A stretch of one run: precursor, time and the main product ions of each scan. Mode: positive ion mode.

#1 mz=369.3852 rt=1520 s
95.9622	12
96.8947	12
101.9343	14
105.1452	14
116.0157	12
125.9222	18
140.0472	17
144.9352	16
169.0529	13
173.1095	21
191.0083	15
199.1580	15
199.2196	14
202.1675	34
220.1165	13
227.8363	13
228.7559	17
232.0417	14
256.9628	16
256.9851	15
256.9942	13
257.1163	14
257.1818	13
267.8334	15
279.3476	12
284.0671	50
318.7964	17
322.0888	15
324.3270	999
325.3308	225
329.1893	23
335.2143	21
338.8658	16
346.9121	15
356.0868	13

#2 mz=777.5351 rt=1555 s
202.1626	105
221.8441	56
221.9432	71
246.0574	54
251.9944	88
256.8705	53
256.9980	79
257.0592	83
261.9317	49
284.0660	229
333.1734	67
389.8715	216
420.0209	56
435.2682	56
445.9523	59
447.0973	62
467.0721	54
472.7009	72
477.3713	59
525.5537	61
611.0331	79
642.0509	63
645.1101	144
735.4880	999
736.4904	340

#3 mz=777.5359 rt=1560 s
202.1617	64
213.0056	35
228.7733	50
228.8019	35
235.8180	43
235.8421	31
256.9288	35
256.9876	44
257.0029	50
257.0931	44
275.0340	34
284.0663	130
309.3344	37
329.1439	51
370.1935	40
389.8798	75
389.9056	51
447.9997	64
506.1855	39
520.9877	47
535.9511	43
559.3917	37
566.4418	35
593.8539	32
645.1235	79
678.4274	47
726.2076	38
735.4875	999
736.4910	395

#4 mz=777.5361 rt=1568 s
202.1688	83
249.9853	49
252.0056	58
257.0030	68
257.0421	49
257.0573	58
276.9611	47
284.0674	193
329.1493	62
389.8831	63
389.9134	92
414.7523	60
431.1715	41
448.0092	73
456.9066	54
515.1636	48
537.8246	53
645.1312	78
719.0933	49
735.4872	999
736.4908	314
743.1642	52
749.1439	63

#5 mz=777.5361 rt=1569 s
202.1665	154
252.0079	101
256.9579	74
257.0782	121
257.1424	79
276.0603	56
281.9723	55
284.0665	235
327.7775	56
329.1560	100
332.8112	66
370.4043	68
373.0738	56
389.8688	139
412.8004	56
418.7323	67
418.7494	68
448.0148	132
459.6574	60
482.1188	52
614.2273	64
632.0055	72
645.1435	169
684.6917	63
692.9213	60
735.4877	999
736.4896	341
737.4910	156

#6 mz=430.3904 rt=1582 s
109.1364	15
126.8539	16
151.8299	14
169.0104	16
199.1025	18
202.1160	18
202.1668	31
203.0735	20
256.9858	20
257.0403	20
284.0670	53
287.7794	17
295.3384	16
311.2953	999
312.2988	155
329.1420	26
354.8141	20
362.6569	15
389.8627	47
418.7473	21

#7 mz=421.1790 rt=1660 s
111.8456	43
114.0351	42
118.0034	55
131.0499	300
133.0654	159
143.9439	48
166.0045	66
177.0773	51
199.1092	84
202.1654	122
229.9952	47
256.9692	102
262.2657	44
277.1595	999
278.1631	227
284.0672	154
299.1414	140
329.1407	80
359.9136	54
366.8767	56
382.4198	53
388.0207	58
389.8725	135
389.9123	60
418.7468	69

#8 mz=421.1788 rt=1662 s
123.8592	54
131.0499	314
133.0652	179
144.1324	60
149.1718	55
150.8758	54
154.8200	54
169.0459	56
170.1246	60
188.9455	59
199.1174	67
202.1659	147
257.0134	123
257.0245	77
257.0484	61
257.0646	70
267.7045	62
270.8575	48
277.1594	999
278.1633	106
278.8223	48
284.0672	231
299.1414	133
312.0686	51
329.1560	64
336.8907	61
360.1759	52
361.0418	65
363.0331	54
381.0627	53
389.8939	113

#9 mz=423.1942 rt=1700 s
111.1194	31
123.0126	29
133.0654	505
134.0688	60
167.9443	30
168.8823	28
173.1152	34
174.9910	28
192.0483	28
194.0085	30
202.1658	57
235.1345	29
248.1357	30
250.0351	37
251.9629	39
256.9570	31
257.0013	41
257.0566	42
279.1751	999
280.1784	189
283.7805	28
284.0670	102
292.3205	28
301.1573	213
309.1218	31
319.1686	41
329.0921	40
340.1693	28
348.2103	36
354.7710	31
365.1957	179
377.1608	30
377.9041	31
389.8645	48
409.0405	34
418.7431	42

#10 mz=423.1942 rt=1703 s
106.0961	16
118.8833	18
133.0655	545
134.0689	29
173.1143	33
202.1661	36
210.1105	24
232.0792	17
251.9630	20
256.9792	20
257.0049	18
259.7491	20
260.8472	17
279.1751	999
280.1785	154
284.0663	62
285.3355	18
287.9784	19
291.2250	18
301.1574	196
302.1609	29
319.1676	58
329.0950	29
389.8782	50
417.6520	19
418.7664	33

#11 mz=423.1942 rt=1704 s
131.0483	17
133.0654	494
134.0687	42
187.0937	13
202.1663	31
228.7727	17
247.0454	15
251.9728	27
256.8780	21
257.0580	21
257.0827	16
257.1225	16
261.1649	17
279.1752	999
280.1788	182
284.0667	51
301.1572	218
302.1611	29
319.1682	44
329.1064	21
343.7313	15
343.8250	14
357.1949	18
365.1956	55
369.0357	18
389.8547	32
389.8856	19
423.1924	19

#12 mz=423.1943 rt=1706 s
113.1459	20
116.0265	19
133.0654	560
202.1663	35
220.0199	17
256.8682	25
256.9642	35
257.0120	19
279.1752	999
280.1785	149
284.0679	68
286.9538	20
300.1457	35
300.7407	18
300.8777	18
301.1575	230
311.3441	22
315.3612	27
319.1687	45
329.1114	34
355.1178	18
383.3518	23
389.8221	20
389.8453	58
418.7628	25

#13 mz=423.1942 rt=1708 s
110.1217	21
114.8464	21
126.8531	29
133.0654	538
134.0688	53
137.0652	18
165.0348	23
172.7933	29
173.1153	34
174.9707	23
180.0549	24
186.7784	22
202.1651	54
230.8840	25
240.3024	24
241.7460	26
256.9569	22
256.9633	21
279.1752	999
280.1787	175
284.0672	80
301.1568	173
314.8926	22
319.1682	44
329.0998	25
335.9791	24
365.1948	118
389.8588	47
389.8839	36
418.7667	29
419.1791	24

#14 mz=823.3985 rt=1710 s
251.9724	56
257.0104	58
257.0356	45
284.0675	162
329.1174	46
389.8732	109
407.9153	37
418.7298	65
423.1941	999
447.9622	64
507.7107	35
537.8455	46
622.2111	44
645.0662	83
661.5942	38
709.7261	42
717.6748	39
770.6675	41
787.5814	40
787.7391	39
808.6768	46

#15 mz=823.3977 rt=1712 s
228.7632	46
235.9853	40
251.9684	44
252.8923	35
256.3173	44
256.9615	48
256.9926	50
284.0669	174
329.0994	72
389.8259	50
389.8771	103
418.7395	73
420.8410	44
423.1940	999
437.9665	43
447.9508	60
472.7105	59
508.9632	45
514.8143	47
519.4781	54
537.8447	63
545.9719	52
565.2919	47
569.3940	38
595.4193	45
615.8804	50
632.0706	44
645.0484	100
645.0894	48
662.7046	40
673.9026	45
744.1573	39
779.7464	44
808.6797	60

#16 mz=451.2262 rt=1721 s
130.1160	48
143.8956	44
173.1133	59
202.1686	87
243.2185	43
256.9607	99
256.9797	45
257.0112	70
257.0663	46
257.1077	42
268.2308	44
284.0668	156
301.7512	43
303.1367	447
304.1400	999
305.1425	83
329.1504	62
331.1681	84
335.2321	43
341.2707	43
357.2501	44
366.3908	50
371.2322	36
389.8773	100
389.9016	74
409.0017	45
411.9697	38
418.7523	57
425.2113	43
436.0480	41
448.0103	73
448.0423	47

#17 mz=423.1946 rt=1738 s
125.9254	10
140.0158	10
173.0972	29
173.1142	18
199.1920	12
202.1641	34
228.7737	12
250.0410	14
253.1573	10
256.9178	15
257.0316	16
257.0661	12
257.0876	11
263.8004	12
269.9164	13
279.1752	399
280.1786	35
284.0667	31
291.2814	11
293.9562	12
301.1574	999
302.1607	91
311.3700	13
319.1680	93
320.1739	12
329.1406	20
335.2334	14
342.1840	20
373.4405	13
389.8698	22
390.1967	13
396.6843	12

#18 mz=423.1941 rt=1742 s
107.9850	15
121.0742	14
136.1113	13
144.0392	14
145.1919	16
153.9309	15
161.9696	19
173.0968	22
173.1138	19
202.1674	33
237.8803	16
254.7292	15
256.9951	20
257.0962	25
257.1317	14
279.1752	383
280.1790	34
284.0671	54
294.0229	15
301.1573	999
302.1606	90
304.7102	17
319.1678	72
366.6601	14
389.8747	39
393.3067	17
418.7534	18

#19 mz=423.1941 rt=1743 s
112.8823	26
119.0316	26
125.9268	27
143.8945	26
161.0176	25
171.1948	26
183.1811	22
185.9794	25
193.7701	23
199.0966	27
202.1644	64
244.7578	23
245.8527	22
251.9827	34
256.7647	21
256.8785	23
256.9550	26
256.9985	28
257.0428	30
276.3314	29
279.1753	400
280.1783	82
284.0667	98
301.1573	999
302.1606	233
319.1676	71
326.0664	26
335.2213	31
365.1942	158
389.8563	57
404.6996	27
418.7374	31

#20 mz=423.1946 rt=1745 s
106.9046	30
126.8530	41
142.0295	31
167.9931	31
172.0757	40
173.1134	35
184.0844	30
187.9202	30
198.8133	36
202.1175	39
202.1684	68
250.0472	45
256.7686	36
257.0264	44
257.0597	46
257.1946	36
269.7280	36
278.9936	32
279.1753	344
280.1791	62
284.0670	120
301.1573	999
302.1610	106
319.1680	93
329.0978	42
335.2482	47
359.6843	31
389.7850	48
389.8238	77
389.8885	40
410.1525	32

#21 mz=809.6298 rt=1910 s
231.1176	51
254.7292	58
257.0741	91
257.1864	79
257.2685	48
260.7266	58
284.0669	202
294.7104	48
310.2799	49
329.9264	47
349.3943	58
361.3202	46
389.8608	102
389.9007	156
418.7338	63
437.4403	52
447.9639	139
472.7103	91
527.3715	999
528.3748	309
537.8396	72
547.0425	59
581.4554	53
598.0652	53
603.5329	69
625.5170	323
626.5200	101
645.0634	132
725.1802	67
758.8257	61

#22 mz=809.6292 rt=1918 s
241.9455	62
253.9222	57
256.9364	74
257.0012	88
257.2943	59
261.1753	49
279.7175	53
284.0664	192
329.0912	69
389.8077	62
389.8542	183
418.7582	68
447.9296	70
472.7399	119
491.1893	73
527.3719	999
528.0010	57
528.3750	198
592.2193	57
603.5305	113
620.6827	54
625.5196	264
626.5212	77
636.4299	57
645.0178	130
737.6826	54
774.9207	66
784.4485	60

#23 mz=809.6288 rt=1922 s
234.8467	62
239.7966	59
251.9567	69
257.0201	73
257.0794	95
281.2605	60
284.0665	243
288.7175	59
329.0846	82
330.7914	54
359.4175	56
371.2686	52
389.8353	124
389.8711	121
418.7459	64
423.4553	61
447.9191	124
462.3607	58
472.7258	108
495.0747	69
520.0234	74
527.3718	999
528.3746	205
551.1705	65
555.6658	78
584.1699	56
597.0833	65
625.5173	309
626.5242	128
645.0079	133
653.1638	60
781.7328	71

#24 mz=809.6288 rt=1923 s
233.1546	60
243.8602	55
250.0334	58
251.9643	96
256.8629	68
257.0736	104
257.2197	54
257.2655	60
272.9527	59
284.0661	183
329.0971	87
350.8069	48
389.8225	79
389.8548	69
389.8725	117
447.9366	130
527.3715	999
528.3754	292
587.9410	87
599.1752	63
603.5364	120
625.5171	370
626.5186	99
645.0261	125
661.5803	54
670.1071	56
716.0730	61
721.8848	54
761.8703	60

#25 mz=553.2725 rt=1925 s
162.9143	59
165.9966	60
173.0937	87
186.9416	60
186.9889	58
189.8319	63
199.0770	96
202.1654	144
239.9279	63
244.0022	57
251.9556	72
256.9576	78
257.0616	98
284.0674	226
322.8064	55
322.8192	66
329.0834	132
389.8330	100
389.8542	121
389.8866	73
419.4663	71
431.2359	999
432.2384	266
447.9195	117
457.2339	59
468.9210	64
472.7146	73
474.5001	57
524.7360	62
540.0356	67

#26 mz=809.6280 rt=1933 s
250.0380	69
256.9707	126
284.0674	213
329.0368	46
329.1024	73
372.9521	60
388.0749	56
389.8658	131
408.4258	49
418.7515	97
447.9438	63
468.7757	46
527.3716	999
528.3748	258
569.9911	50
603.5341	106
625.5195	334
626.5200	139
626.9769	74
645.0411	101
727.6191	51
787.2954	63

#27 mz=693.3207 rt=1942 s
202.1608	123
203.0132	65
208.8725	78
222.9335	62
224.0438	78
234.0630	65
236.0333	73
241.2012	61
251.9664	105
256.8985	74
257.1192	77
262.2884	54
284.0664	230
295.9860	65
308.3022	68
309.1106	459
389.8560	166
394.9391	72
407.1996	999
408.2016	227
418.7968	79
447.9397	144
456.3260	80
460.1920	77
472.7417	107
530.4949	57
537.2029	66
543.2418	67
571.2818	168
572.4234	139
628.5494	71
645.0314	163

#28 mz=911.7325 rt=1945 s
256.9871	49
257.0080	58
257.0265	49
257.1013	44
257.1216	55
257.1631	44
284.0667	152
329.0792	69
335.2194	101
337.2360	246
389.8080	43
389.8603	91
389.8914	42
428.6916	41
447.9137	82
472.7483	66
476.9518	47
537.8719	42
551.5352	45
613.0565	44
613.4806	84
617.7961	49
629.4772	192
630.4793	60
631.4924	365
632.4952	141
644.9954	103
654.4760	69
655.4919	999
656.2302	49
656.4953	319
729.3774	42
784.9254	42
808.6380	55
843.6495	45
848.0129	43

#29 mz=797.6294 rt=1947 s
227.0821	36
227.7921	33
251.9651	63
257.0006	47
257.0349	52
257.0841	37
260.2718	34
271.1951	31
284.0675	144
288.1380	35
307.0765	35
324.3711	32
328.7842	31
329.0990	42
335.2325	39
358.7513	29
363.8118	33
389.8117	71
435.8312	36
437.9186	39
447.9364	63
472.7283	44
493.3856	50
498.1239	36
515.3721	999
516.3757	253
574.5205	45
603.5364	86
625.5164	372
626.5211	154
645.0291	79

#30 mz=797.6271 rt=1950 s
213.0046	46
240.8718	50
248.8497	53
257.0210	79
260.2410	54
283.7747	59
284.0674	240
284.1989	62
308.7705	64
308.9456	59
329.1692	50
380.1440	56
387.3918	57
389.8621	169
447.9025	106
458.0879	65
460.5528	54
473.0304	45
515.3720	999
516.3748	212
582.5498	55
586.0568	67
599.9989	60
603.5350	72
625.5179	324
626.5205	119
638.1549	68
644.9797	140
744.7266	64
761.5920	61
766.3146	57
789.1204	63

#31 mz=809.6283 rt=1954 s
228.7605	36
244.8490	33
250.0333	42
251.9708	46
256.9268	42
256.9359	42
256.9700	56
259.1959	35
266.0024	34
279.1203	37
284.0667	149
294.9128	37
329.1060	46
369.6767	37
380.1143	35
389.8599	57
389.9031	66
393.1057	29
402.0367	35
418.7390	52
436.1985	36
447.9480	80
455.9424	37
472.7148	54
527.3718	999
528.3745	261
537.8475	49
541.9166	41
603.5317	76
617.4317	47
625.5184	351
626.5209	90
645.0443	81
709.0755	42
754.2178	33
787.6587	39

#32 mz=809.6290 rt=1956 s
210.0978	37
224.0021	42
256.9362	39
256.9442	45
256.9682	34
256.9968	36
257.0027	34
257.0880	41
284.0671	156
291.8976	38
320.7675	44
329.0817	45
389.8815	106
418.7553	49
429.4023	40
503.1650	36
519.1744	41
527.3716	999
528.3752	294
592.0735	50
603.5352	101
611.9722	43
625.5186	325
626.5245	109
645.0011	78
685.6063	39

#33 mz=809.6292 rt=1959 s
210.0896	42
225.7805	42
251.9525	51
256.8823	49
257.0150	51
257.1287	49
284.0670	174
301.9013	45
319.3498	36
321.7129	39
336.2568	37
381.9973	42
389.8752	102
389.9589	48
407.1017	46
409.8990	38
418.7218	60
421.0448	41
447.9208	81
456.9828	36
458.9650	39
472.6957	62
518.5333	43
527.3718	999
528.3757	306
550.9183	42
561.8350	44
603.5368	76
625.5185	375
626.5201	123
640.4422	38
645.0071	76
679.2825	45
690.3699	42
716.0413	68
720.5432	42

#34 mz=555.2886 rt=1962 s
202.1615	82
204.8766	33
226.0597	31
226.0659	29
247.8531	35
250.0381	40
251.9558	56
256.8210	37
256.9178	31
256.9894	47
257.0090	54
257.0228	52
257.0407	49
257.1154	47
284.0672	136
319.2790	36
324.3960	37
328.9918	30
329.0841	61
335.2267	47
342.7586	37
389.8289	71
389.8573	78
393.0008	37
397.8676	33
405.2080	35
407.1498	40
418.7456	71
433.2515	999
434.2548	265
440.0859	34
447.9213	69
464.3507	47
472.7230	58
488.9325	33

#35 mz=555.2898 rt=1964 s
141.1485	35
173.0926	81
199.0879	47
202.0577	37
202.1619	92
214.9131	43
243.0744	39
251.9707	64
256.9553	45
284.0663	152
323.7212	45
329.1041	67
352.3795	43
362.3867	36
389.8252	40
389.8587	104
389.8751	59
403.8763	42
424.4096	41
433.2516	999
434.2551	307
447.9443	80
527.6685	41

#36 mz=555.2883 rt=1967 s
162.1095	33
173.9105	38
202.1632	84
229.8211	32
235.1458	49
249.7588	44
253.0517	34
256.7314	41
257.0733	56
257.0844	38
257.1144	56
257.1689	42
269.3068	33
284.0675	151
284.1408	41
361.1749	36
364.9321	43
389.7888	44
389.8681	82
389.8810	77
389.9215	39
391.8907	37
406.4548	44
418.7469	63
433.2516	999
434.2550	270
447.9672	70
460.6775	36
472.7228	50
482.0938	34
515.2341	44

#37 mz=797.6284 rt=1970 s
228.1009	59
251.9639	61
257.0918	83
257.1204	71
284.0675	246
296.0193	67
315.3306	80
329.1036	65
348.8088	60
383.6654	63
389.8155	91
389.8490	112
389.8870	87
410.0637	69
418.7664	84
447.9457	108
471.4021	73
472.7573	73
474.9697	64
477.3482	63
501.7318	67
515.3721	999
516.3745	211
517.7346	65
567.9203	63
570.9541	89
576.4788	69
586.4208	72
603.0433	63
603.5356	121
625.5187	314
626.5219	116
631.9922	62
645.0423	98
655.2343	74
787.6379	76

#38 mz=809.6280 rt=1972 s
229.9447	35
230.0083	34
239.9849	42
247.0441	33
250.0514	36
256.8482	37
257.0552	73
257.0732	31
257.0907	34
257.1430	46
257.1632	56
284.0662	141
329.1006	46
348.9288	44
389.3966	34
389.8287	57
389.8814	61
418.7730	48
424.2947	36
447.9413	75
472.7535	67
481.5563	42
505.3773	37
527.3719	999
528.3756	317
582.6337	34
586.5141	45
603.5334	98
604.4544	35
625.5187	350
626.5215	110
627.5172	42
637.4936	42
645.0353	78
687.6487	35
795.7704	38

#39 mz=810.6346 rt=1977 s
222.1612	30
228.7694	43
241.1595	27
256.9445	42
256.9761	45
256.9927	40
257.0157	36
257.0280	34
257.0382	37
275.2002	30
284.0674	131
314.1773	34
327.7991	30
335.2324	38
389.8385	52
389.8683	78
415.2894	31
418.7514	44
461.0891	33
461.1020	32
527.3720	999
528.3752	269
529.3820	34
548.0281	37
603.5380	78
625.5179	334
626.5209	159
639.2653	35
645.0557	88
689.7794	35
808.6544	46

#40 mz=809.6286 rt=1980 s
248.2108	35
251.9752	34
251.9826	41
257.0912	38
284.0675	144
310.3391	33
329.1220	55
353.3732	39
365.4159	31
389.8439	40
389.8660	98
389.8882	49
418.7237	62
447.9705	60
472.6926	53
481.1261	38
527.3718	999
528.3761	289
529.3805	42
586.0332	52
603.5357	91
603.7585	48
607.7536	33
625.5179	349
626.5203	116
628.1819	36
637.4886	35
645.0708	71
648.9266	41
662.2372	41
716.0443	45
744.2353	37
758.0308	38
758.4748	40

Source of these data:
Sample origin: Pseudonocardia
Preparation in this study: Bacterial isolates cultured, extracted, and analysed by LC-MS on a Thermo Exactive mass spectrometer with Dionex UltiMate 3000 U-HPLC.
Strain: KRD184
Data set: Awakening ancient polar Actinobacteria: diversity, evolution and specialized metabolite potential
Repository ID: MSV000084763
